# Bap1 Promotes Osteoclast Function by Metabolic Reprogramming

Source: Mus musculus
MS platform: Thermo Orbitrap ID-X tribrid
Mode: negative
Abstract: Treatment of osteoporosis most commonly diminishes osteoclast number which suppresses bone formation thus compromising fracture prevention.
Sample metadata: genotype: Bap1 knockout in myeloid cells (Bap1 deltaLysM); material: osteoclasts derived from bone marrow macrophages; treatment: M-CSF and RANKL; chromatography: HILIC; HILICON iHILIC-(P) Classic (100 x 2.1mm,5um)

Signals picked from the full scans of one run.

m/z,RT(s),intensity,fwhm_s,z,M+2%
82.041,861,1.3e4,10,-,-
80.965,861,8.3e3,132,-,-
155.002,863,1.3e4,14,-,-
116.035,863,1.1e4,6,-,-
135.045,865,1.3e4,20,-,-
68.014,865,6.3e3,138,-,-
93.019,865,4.1e3,25,-,-
114.936,865,2.9e3,27,-,-
133.052,865,1.5e3,25,-,-
96.977,867,4.3e3,16,-,-
151.061,867,3.9e3,31,-,-
98.036,867,1.4e3,18,-,-
166.062,867,1.3e3,12,-,-
94.993,871,3.0e4,84,-,-
155.002,871,1.3e4,23,-,-
91.030,871,1.1e4,16,-,-
113.036,871,9.5e3,8,-,-
126.905,871,8.6e3,18,-,-
141.019,871,2.5e3,16,-,-
159.066,871,2.5e3,92,-,-
238.109,871,1.5e3,84,-,-
331.000,871,1.2e3,37,-,-
112.052,872,1.8e4,25,-,-
82.041,872,1.5e4,49,-,-
115.051,872,1.4e4,10,-,-
111.020,872,9.2e3,51,-,-
147.030,872,2.4e3,29,-,-
227.165,872,1.7e3,150,-,-
614.813,872,1.5e3,57,-,-
133.052,874,1.5e3,14,-,-
109.041,878,1.0e4,43,-,-
106.041,878,7.1e3,10,-,-
96.977,878,4.6e3,35,-,-
93.019,878,4.1e3,29,-,-
101.024,880,2.7e4,55,-,-
121.041,880,1.9e4,16,-,-
115.051,880,1.5e4,27,-,-
98.025,884,3.9e4,14,-,-
196.939,884,3.5e4,17,-,-
88.041,884,2.1e4,8,-,-
87.009,884,2.0e4,17,-,-
112.052,884,1.8e4,8,-,-
166.054,884,1.2e4,91,-,-
158.046,884,1.3e3,70,-,-
135.031,884,1.3e3,12,-,-
97.041,886,1.1e4,31,-,-
95.025,886,7.1e3,43,-,-
137.072,886,1.2e3,31,-,-
135.045,888,1.3e4,12,-,-
112.052,890,2.0e4,21,-,-
178.051,890,1.4e4,35,1,-
148.040,890,1.2e4,43,-,-
121.029,890,1.2e4,94,-,-
124.040,890,9.5e3,21,-,-
127.015,890,9.2e3,33,-,-
100.040,890,8.4e3,58,-,-
74.025,892,2.6e4,48,-,-
126.905,892,1.1e4,23,-,-
147.067,892,1.3e3,29,-,-
115.051,896,1.2e4,17,-,-
114.936,896,3.5e3,27,-,-
78.959,896,2.5e3,17,-,-
97.041,898,1.1e4,12,-,-
174.986,898,2.0e3,41,-,-
396.861,898,1.6e3,35,-,-
94.983,900,1.3e3,12,-,-
116.928,902,1.4e4,29,-,-
91.030,902,1.2e4,19,-,-
156.944,902,7.1e3,10,-,-
115.051,904,1.3e4,10,-,-
116.072,904,1.1e4,31,-,-
126.905,904,1.0e4,15,-,-
151.061,904,4.0e3,17,-,-
147.030,904,2.3e3,41,-,-
133.052,904,1.9e3,19,-,-
87.009,905,2.5e4,48,-,-
130.087,905,2.0e4,27,-,-
141.019,905,1.9e3,47,-,-
172.063,905,1.6e3,47,-,-
159.031,905,1.4e3,52,-,-
298.928,905,1.3e3,60,-,-
135.045,907,1.5e4,21,-,-
113.036,907,1.0e4,21,-,-
173.496,907,4.3e3,8,-,-
78.959,907,2.5e3,10,-,-
115.040,909,6.8e3,180,-,-
112.052,911,1.9e4,12,-,-
96.970,913,1.5e4,10,-,-
91.030,913,1.2e4,21,1,-
109.041,913,1.2e4,14,-,-
121.030,913,1.1e4,8,-,-
123.902,913,1.0e4,23,-,-
93.019,913,4.0e3,8,-,-
171.077,913,1.4e3,14,-,-
100.023,913,1.3e3,15,-,-
134.047,915,1.7e4,54,-,-
155.002,915,1.4e4,19,-,-
126.905,915,9.8e3,14,-,-
114.936,915,4.2e3,43,-,-
592.831,915,2.0e3,25,-,-
